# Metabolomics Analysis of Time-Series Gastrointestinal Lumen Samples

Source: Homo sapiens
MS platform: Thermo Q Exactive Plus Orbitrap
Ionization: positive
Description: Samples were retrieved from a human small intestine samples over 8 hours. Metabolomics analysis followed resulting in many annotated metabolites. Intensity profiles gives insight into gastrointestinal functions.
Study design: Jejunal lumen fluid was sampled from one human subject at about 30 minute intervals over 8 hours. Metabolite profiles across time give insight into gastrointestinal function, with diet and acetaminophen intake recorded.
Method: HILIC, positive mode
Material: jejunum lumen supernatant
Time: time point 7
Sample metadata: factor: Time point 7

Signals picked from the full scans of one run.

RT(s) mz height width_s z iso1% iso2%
92 209.0812 3.9e5 3 - - -
92 210.1106 1.8e6 1 - - -
92 144.1022 1.6e6 2 - - -
92 124.1124 1.0e6 1 - - -
92 153.0914 7.4e5 2 - - -
92 107.0858 5.8e5 2 - - -
92 152.1074 5.6e5 2 - - -
92 125.0964 5.4e5 2 - - -
92 96.0446 5.0e5 2 - - -
92 126.0916 3.8e5 1 - - -
92 411.3227 3.1e5 2 - - -
93 550.6296 4.7e5 2 1 43 -
93 102.1279 1.5e6 5 - - -
93 214.1500 5.1e5 2 - - -
94 60.0447 1.2e6 13 1 3 -
94 397.3069 9.3e5 3 1 23 -
94 95.0493 4.1e5 44 - - -
94 481.1867 2.6e5 2 - - -
94 460.3755 2.5e5 3 - - -
94 97.0399 1.4e6 2 - - -
95 77.0388 1.7e6 9 - - -
95 88.1123 9.9e5 4 - - -
95 86.0602 3.7e5 3 - - -
95 124.0872 3.7e5 6 - - -
95 101.0792 6.5e5 3 - - -
96 61.0400 5.6e5 6 - - -
96 214.0710 3.8e5 14 - - -
96 214.1126 2.0e5 14 - - -
96 72.0809 2.0e5 29 - - -
97 92.0371 3.4e5 3 - - -
97 218.1394 2.9e5 4 - - -
98 118.0865 4.3e5 3 - - -
98 162.1128 2.5e5 3 - - -
98 74.0966 2.1e6 6 - - -
99 181.0725 7.7e5 3 1 12 -
99 299.0679 4.9e5 6 1 7 -
99 133.0863 4.9e5 3 - - -
99 177.1125 2.9e5 2 - - -
99 214.1092 2.4e5 6 - - -
99 166.0979 2.0e5 13 - - -
100 74.0966 2.2e6 4 - - -
100 240.1811 1.9e6 2 1 9 -
100 167.0707 2.6e5 4 - - -
100 284.0206 2.2e5 5 - - -
100 197.0813 2.2e5 3 - - -
100 275.9918 2.6e5 6 - - -
100 412.1070 2.3e5 3 - - -
101 254.0100 1.1e6 9 1 8 -
101 307.0966 3.1e5 5 - - -
102 79.0214 1.3e6 2 - - -
102 352.1545 2.6e5 5 - - -
102 279.0653 1.7e6 4 1 10 5
102 182.0817 1.4e6 3 1 9 -
102 256.1760 1.7e6 2 1 10 -
102 214.0340 5.8e5 6 - - -
102 298.3474 2.9e5 2 - - -
102 323.1475 2.7e5 7 - - -
103 277.0860 1.9e6 6 1 11 5
103 60.0447 8.7e5 4 - - -
103 266.0813 5.2e5 3 - - -
103 89.0711 3.4e5 2 - - -
103 89.0599 1.3e6 2 - - -
103 133.0862 6.8e5 3 - - -
103 110.0603 6.1e5 3 - - -
103 173.0789 4.8e5 2 - - -
103 383.0918 2.6e5 3 - - -
103 273.0548 2.0e5 4 - - -
103 322.1439 1.8e6 7 - - -
103 762.1758 4.4e5 2 1 33 -
104 300.2023 1.3e6 2 1 14 -
104 214.1472 5.8e5 4 - - -
104 233.1864 5.5e5 3 - - -
104 283.1757 4.3e5 2 - - -
105 77.0388 1.5e6 4 - - -
105 163.1332 1.1e6 27 - - -
105 170.1179 8.1e5 4 1 11 -
105 188.1284 4.0e5 4 - - -
105 368.4257 3.1e5 2 - - -
105 442.1174 2.0e5 3 - - -
105 522.0745 1.4e6 3 1 20 9
106 92.0371 3.5e5 5 - - -
106 118.0865 8.3e5 3 1 4 -
106 332.3318 5.2e5 3 1 23 -
107 88.1122 8.8e5 2 - - -
107 344.2287 1.1e6 2 1 17 -
108 214.0330 5.7e5 7 - - -
108 298.3474 3.2e5 2 - - -
108 213.0987 3.0e5 11 - - -
108 74.0966 2.0e6 4 - - -
108 312.3632 4.5e5 2 1 17 -
109 304.3006 4.5e5 2 1 30 -
109 174.1130 3.9e5 6 - - -
109 262.0386 1.7e6 6 1 11 4
109 388.2550 1.3e6 3 1 20 -
109 396.1120 1.2e6 9 1 22 -
109 156.1023 4.3e5 7 - - -
109 219.1709 3.4e5 6 - - -
109 424.1434 1.9e5 9 1 21 -
110 88.1123 9.7e5 3 - - -
110 123.1000 9.5e5 20 - - -
110 279.0652 8.2e5 6 1 11 3
110 239.1493 5.6e5 4 1 13 -
110 352.1545 5.4e5 6 1 15 -
110 307.0964 5.1e5 5 1 11 -
110 214.1447 4.2e5 2 - - -
110 256.1759 3.8e5 4 - - -
110 259.0822 2.4e5 4 - - -
110 214.1124 2.0e5 4 - - -
110 60.0447 9.2e5 9 - - -
110 284.3320 3.3e5 2 - - -
111 284.0205 2.4e5 5 - - -
111 74.0966 2.0e6 5 - - -
111 102.1279 1.4e6 5 - - -
111 128.1072 2.2e5 7 - - -
112 432.2812 1.3e6 3 1 21 -
112 197.1670 1.9e5 2 - - -
113 77.0388 1.4e6 6 - - -
113 121.0399 4.8e5 4 - - -
113 214.0675 2.0e5 4 - - -
113 139.0505 7.0e5 4 1 9 -
113 300.2024 2.8e5 5 - - -
114 476.3075 1.2e6 3 1 23 -
114 74.0966 2.0e6 2 - - -
114 214.1477 5.7e5 6 - - -
115 356.0981 2.7e5 4 - - -
116 534.2347 6.5e5 4 1 27 -
116 214.0350 5.8e5 3 - - -
116 562.2660 4.2e5 5 1 35 -
116 344.2287 2.1e5 4 - - -
116 74.0966 2.0e6 8 - - -
116 88.1122 8.6e5 1 - - -
116 104.0708 3.3e5 6 - - -
116 539.1900 2.8e5 5 1 34 -
117 520.3340 6.9e5 4 1 22 -
117 481.1867 3.0e5 4 - - -
117 271.0974 2.4e5 5 - - -
117 60.0447 8.4e5 1 - - -
117 214.0301 4.5e5 6 - - -
117 80.0496 2.4e5 24 - - -
117 318.1456 2.3e5 4 - - -
117 346.1770 8.3e5 3 1 21 -
117 301.1192 3.5e5 3 1 19 -
119 126.0916 3.5e5 3 - - -
119 125.1076 2.1e5 4 - - -
119 163.1332 1.0e6 12 - - -
119 103.9558 7.5e5 2 - - -
119 121.9665 6.3e5 3 - - -
119 105.9540 3.5e5 2 - - -
119 123.9647 3.3e5 2 - - -
119 388.2552 2.9e5 5 1 11 -
119 72.0809 2.1e5 63 - - -
120 101.0793 6.4e5 16 - - -
120 564.3603 3.5e5 4 1 29 -
120 60.0447 8.1e5 5 - - -
120 214.1463 5.2e5 6 - - -
122 242.2849 2.2e5 2 - - -
122 88.1123 9.4e5 9 - - -
122 214.0348 5.4e5 3 1 13 -
122 432.2814 3.9e5 4 1 18 -
123 258.2435 8.0e5 2 1 17 -
123 583.2564 4.6e5 6 1 39 -
123 77.0388 1.7e6 12 - - -
123 214.1471 6.1e5 13 - - -
124 272.2339 1.1e6 5 - - -
124 100.1122 3.6e5 6 - - -
125 476.3074 4.2e5 4 - - -
126 163.1332 1.0e6 6 - - -
126 123.1002 7.6e5 4 - - -
126 74.0966 1.9e6 2 - - -
126 102.1279 1.3e6 9 - - -
126 214.0302 4.8e5 2 - - -
126 214.2532 1.5e6 2 1 19 -
126 509.2405 2.1e5 11 - - -
126 61.0399 4.9e5 2 - - -
127 114.0916 4.0e5 2 - - -
127 163.1332 1.0e6 3 - - -
127 230.2483 5.7e5 2 1 18 -
128 371.0439 4.4e5 7 1 24 -
128 146.9807 1.0e6 9 - - -
128 60.0447 8.7e5 2 - - -
128 61.0399 5.9e5 3 - - -
129 198.1772 2.2e5 2 - - -
129 296.1360 2.6e5 3 - - -
129 520.3338 2.3e5 4 1 32 -
130 77.0386 1.6e6 4 1 10 -
130 394.2445 7.1e5 3 1 24 -
130 399.1999 3.2e5 3 1 19 -
130 74.0966 2.1e6 5 - - -
130 88.1123 9.1e5 12 1 9 -
130 422.2757 8.5e5 3 1 26 -
130 214.0331 6.5e5 7 - - -
130 61.0400 5.3e5 4 - - -
130 167.1547 2.6e5 3 - - -
131 102.1280 1.3e6 3 - - -
132 146.9807 1.3e6 12 - - -
132 387.1059 5.7e5 8 - - -
132 92.0371 2.8e5 4 - - -
132 60.0447 9.1e5 6 1 3 -
133 74.0966 2.0e6 2 - - -
134 123.1000 9.0e5 6 - - -
134 522.0747 4.7e5 10 1 30 -
135 74.0966 1.9e6 6 - - -
135 410.1819 5.6e5 3 1 27 -
136 270.2183 1.9e5 3 - - -
136 214.1489 6.0e5 9 - - -
136 360.1661 3.7e5 3 - - -
136 440.1924 2.1e5 6 1 32 -
136 412.1613 1.9e5 6 - - -
136 60.0447 9.6e5 3 - - -
136 135.1019 7.7e5 24 - - -
137 101.0793 6.4e5 13 - - -
137 92.0371 2.5e5 3 - - -
138 134.0815 2.3e5 4 - - -
138 383.4004 6.4e5 5 1 26 -
138 142.0041 2.0e5 17 - - -
139 422.2758 5.4e5 7 1 25 -
139 245.0663 5.4e5 10 - - -
139 290.1243 3.9e5 4 - - -
139 496.1824 3.5e5 5 1 24 -
139 524.2138 3.3e5 4 1 33 -
139 102.1280 1.5e6 4 - - -
139 123.1000 1.2e6 4 1 6 -
140 235.1809 3.8e5 3 - - -
140 86.0602 6.9e5 4 - - -
140 146.0815 4.2e5 4 - - -
141 61.0400 5.0e5 6 - - -
141 60.0447 8.2e5 5 - - -
141 214.1444 4.1e5 9 - - -
142 394.2445 3.2e5 8 - - -
142 158.1908 2.7e5 3 - - -
143 479.3855 2.9e5 6 - - -
143 77.0387 1.6e6 10 1 6 -
143 305.1027 2.5e5 6 1 16 -
144 88.1123 8.6e5 7 1 9 -
144 214.0333 5.9e5 14 - - -
144 416.3168 4.3e5 7 1 29 -
144 74.0966 1.9e6 6 - - -
144 183.0655 3.6e5 4 - - -
145 160.0972 5.0e5 4 1 8 -
145 146.9807 1.1e6 6 - - -
145 431.3852 8.6e5 82 - - -
145 102.1279 1.4e6 4 - - -
145 371.0439 1.2e6 7 1 17 -
145 583.2562 7.0e5 8 1 34 10
145 396.1121 6.3e5 7 1 27 -
147 60.0447 8.2e5 3 - - -
147 393.1526 2.3e5 6 - - -
147 116.0708 1.9e5 5 - - -
147 74.0966 1.9e6 4 - - -
147 207.0658 3.6e5 5 - - -
148 60.0447 7.9e5 3 - - -
148 146.9807 1.0e6 2 - - -
148 214.1446 4.0e5 3 - - -
149 102.1280 1.3e6 3 - - -
150 420.2601 6.2e5 4 1 25 -
150 392.2288 5.9e5 4 1 22 -
150 214.0298 5.0e5 2 - - -
150 397.1842 1.9e5 4 1 32 -
150 77.0387 1.9e6 4 1 9 -
150 74.0966 2.0e6 2 - - -
150 101.0793 5.9e5 2 - - -
151 430.3901 2.2e5 2 - - -
152 88.1123 8.4e5 2 - - -
152 60.0447 8.3e5 3 - - -
152 74.0966 1.9e6 3 - - -
152 119.0688 2.8e5 39 - - -
152 188.1075 2.3e5 3 - - -
153 60.0447 9.0e5 3 - - -
154 214.1440 3.1e5 2 - - -
154 214.0333 5.8e5 5 - - -
154 416.3169 4.3e5 5 1 32 -
154 434.3274 4.1e5 5 1 29 -
154 463.1585 2.2e5 5 1 27 -
155 77.0387 1.7e6 3 - - -
155 102.1279 1.3e6 2 - - -
155 183.0656 6.9e5 6 1 12 -
155 100.0779 2.0e5 7 - - -
155 214.0291 3.3e5 1 - - -
155 101.0793 5.9e5 1 1 5 -
155 486.2344 2.9e5 5 - - -
156 102.1280 1.2e6 1 - - -
157 60.0447 7.6e5 1 - - -
157 214.0299 4.9e5 3 - - -
157 183.1132 2.1e5 5 - - -
157 77.0387 1.8e6 3 - - -
157 214.1481 6.2e5 7 1 12 -
158 60.0447 8.8e5 6 - - -
158 298.0976 2.6e5 5 - - -
159 237.0768 3.4e5 6 - - -
160 102.1279 1.3e6 1 - - -
160 214.0334 5.8e5 5 - - -
160 432.3885 2.5e5 70 - - -
160 72.0809 1.9e5 5 - - -
160 74.0966 2.0e6 2 - - -
160 102.1280 1.4e6 2 - - -
160 373.2230 2.5e5 5 - - -
160 418.2809 2.0e5 4 - - -
161 135.1019 8.1e5 98 - - -
161 392.2289 3.1e5 6 - - -
161 420.2601 3.1e5 5 1 23 -
161 198.1772 2.7e5 2 - - -
161 142.1594 2.5e5 223 - - -
162 163.1332 1.1e6 57 - - -
162 102.1279 1.2e6 4 - - -
162 142.0041 2.0e5 17 - - -
163 74.0966 2.0e6 4 - - -
163 101.0793 5.8e5 8 - - -
163 214.1466 6.0e5 15 - - -
163 371.2073 3.2e5 6 1 34 -
163 209.1545 2.8e5 18 - - -
164 371.0440 5.2e5 8 1 22 -
164 416.2650 3.5e5 6 - - -
164 191.1433 2.4e5 7 - - -
164 133.1015 1.9e5 4 - - -
165 174.0918 4.5e5 4 1 12 -
165 570.3109 2.2e6 7 1 28 7
166 60.0447 8.4e5 4 - - -
167 102.1280 1.3e6 5 - - -
167 123.1000 7.8e5 5 - - -
167 376.1875 2.4e5 10 - - -
167 95.0494 4.8e5 21 1 7 -
167 124.0872 3.2e5 2 - - -
167 72.0810 2.3e5 14 - - -
168 74.0966 1.9e6 3 - - -
168 100.0779 1.9e5 3 - - -
169 214.0308 5.5e5 4 1 12 -
169 146.9807 1.7e6 21 - - -
169 102.1279 1.2e6 2 - - -
169 124.0872 3.8e5 6 - - -
170 198.1772 2.8e5 2 - - -
170 176.1074 6.7e5 5 1 12 -
170 74.0966 1.8e6 2 - - -
171 102.1280 1.3e6 3 - - -
171 340.2603 6.8e5 10 - - -
171 214.1092 2.4e5 8 - - -
171 77.0388 1.6e6 6 - - -
171 121.9665 4.3e5 36 - - -
172 103.9558 5.8e5 36 - - -
172 214.0354 4.2e5 3 - - -
172 105.9540 2.4e5 36 - - -
172 123.9647 2.1e5 13 - - -
172 394.2445 7.4e5 5 1 22 -
173 61.0399 2.3e6 1 - - -
173 371.2074 2.4e5 6 - - -
173 133.1015 1.9e5 6 - - -
175 339.3460 4.3e5 19 - - -
175 142.0042 2.1e5 12 - - -
175 62.0433 1.8e6 2 - - -
176 150.0587 4.1e5 6 - - -
176 274.1228 2.4e6 5 1 13 -
176 214.1499 4.8e5 3 - - -
176 86.0602 3.4e5 7 - - -
176 185.0814 3.4e5 5 - - -
176 447.3482 2.1e5 7 - - -
177 62.0370 1.3e6 4 - - -
177 102.1280 1.4e6 4 - - -
178 274.2748 6.6e5 4 1 21 -
179 74.0966 2.0e6 11 - - -
179 534.3472 6.6e5 9 1 32 -
179 398.3751 3.5e5 7 1 34 -
179 371.1686 2.6e5 14 - - -
179 366.2132 6.9e5 11 1 18 -
180 102.1280 1.4e6 5 - - -
180 247.1336 6.5e5 4 1 16 -
180 320.2442 3.9e5 10 1 22 -
181 88.1123 9.0e5 6 - - -
181 92.0371 3.6e5 3 - - -
181 444.2238 2.6e5 4 1 28 -
181 265.1443 1.9e5 5 - - -
181 472.2553 3.6e5 4 1 22 -
181 449.1793 2.5e5 6 1 26 -
182 146.9807 1.9e6 3 - - -
182 214.1128 2.0e5 2 - - -
183 214.0355 4.7e5 4 1 7 -
183 198.1774 2.6e5 4 - - -
184 214.1473 6.2e5 16 1 13 -
184 570.3110 2.2e6 7 1 30 5
184 102.1280 1.3e6 2 - - -
185 207.1787 2.7e5 4 - - -
185 124.0872 3.7e5 3 - - -
185 60.0447 9.2e5 20 - - -
186 88.1123 8.9e5 5 - - -
186 431.3852 7.1e5 13 - - -
186 102.1280 1.3e6 3 1 10 -
187 214.1434 2.8e5 6 - - -
187 146.9807 1.9e6 2 - - -
187 60.0447 8.5e5 2 - - -
187 432.3886 2.3e5 11 - - -
187 77.0388 1.7e6 15 1 10 -
187 329.3170 4.8e5 4 1 24 -
187 124.0872 4.3e5 91 - - -
187 279.1711 3.0e5 4 1 23 -
189 77.0387 1.6e6 2 - - -
190 60.0447 8.1e5 2 - - -
190 74.0966 1.7e6 2 - - -
190 102.1280 1.3e6 3 - - -
190 88.1123 8.6e5 4 - - -
191 92.0371 3.2e5 3 - - -
193 74.0966 1.9e6 2 - - -
193 214.1441 3.1e5 5 - - -
